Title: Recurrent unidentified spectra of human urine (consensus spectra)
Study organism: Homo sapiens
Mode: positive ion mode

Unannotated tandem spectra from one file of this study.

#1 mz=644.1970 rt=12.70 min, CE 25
Intense [25-100%]: 380.112 425.146 468.164 469.172 | Moderate [5-25%]: 248.033 292.060 336.086 337.093 395.135 | Faint [0-5%]: 381.118

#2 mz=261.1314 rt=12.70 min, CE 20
Intense [25-100%]: 184.053 | Faint [0-5%]: 217.159

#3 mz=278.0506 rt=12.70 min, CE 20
Intense [25-100%]: 237.024 255.034 | Moderate [5-25%]: 116.966 211.044 255.053 278.049 | Faint [0-5%]: 190.086 211.064 273.065

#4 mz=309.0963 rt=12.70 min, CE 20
Intense [25-100%]: 309.096 | Faint [0-5%]: 57.051 82.012 89.060 235.907 245.190 250.025 268.226 286.061 291.120

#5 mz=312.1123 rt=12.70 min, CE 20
Intense [25-100%]: 231.054 312.110 | Moderate [5-25%]: 213.043 246.042 249.064 289.031 | Faint [0-5%]: 284.173 306.906

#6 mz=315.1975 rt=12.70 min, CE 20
Intense [25-100%]: 187.112 251.899 315.196 | Moderate [5-25%]: 233.889 250.901 269.190 269.910 273.066 274.025 287.117

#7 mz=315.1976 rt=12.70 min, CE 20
Intense [25-100%]: 187.112 251.900 315.196 | Moderate [5-25%]: 200.024 232.929 250.902 269.191 269.910 273.065 274.026

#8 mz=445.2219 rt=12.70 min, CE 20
Intense [25-100%]: 445.220 | Moderate [5-25%]: 291.172 428.194 | Faint [0-5%]: 178.227 269.137 274.144 287.118 306.120 339.076 427.210

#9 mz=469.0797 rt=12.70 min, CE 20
Intense [25-100%]: 293.047 | Moderate [5-25%]: 177.055 293.102 293.136 | Faint [0-5%]: 423.038

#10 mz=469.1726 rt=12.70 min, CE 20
Intense [25-100%]: 469.173 | Moderate [5-25%]: 293.047 | Faint [0-5%]: 276.816 293.102 293.135 293.157 335.160 381.117 425.145 426.148

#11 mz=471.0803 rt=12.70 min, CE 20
Intense [25-100%]: 251.058 269.069 | Moderate [5-25%]: 177.055 178.225 233.070 295.049 295.118 295.152 296.056 323.154

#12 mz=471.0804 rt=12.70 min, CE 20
Intense [25-100%]: 251.058 269.069 | Moderate [5-25%]: 108.866 177.055 214.262 233.071 279.065 295.051 296.056 357.296
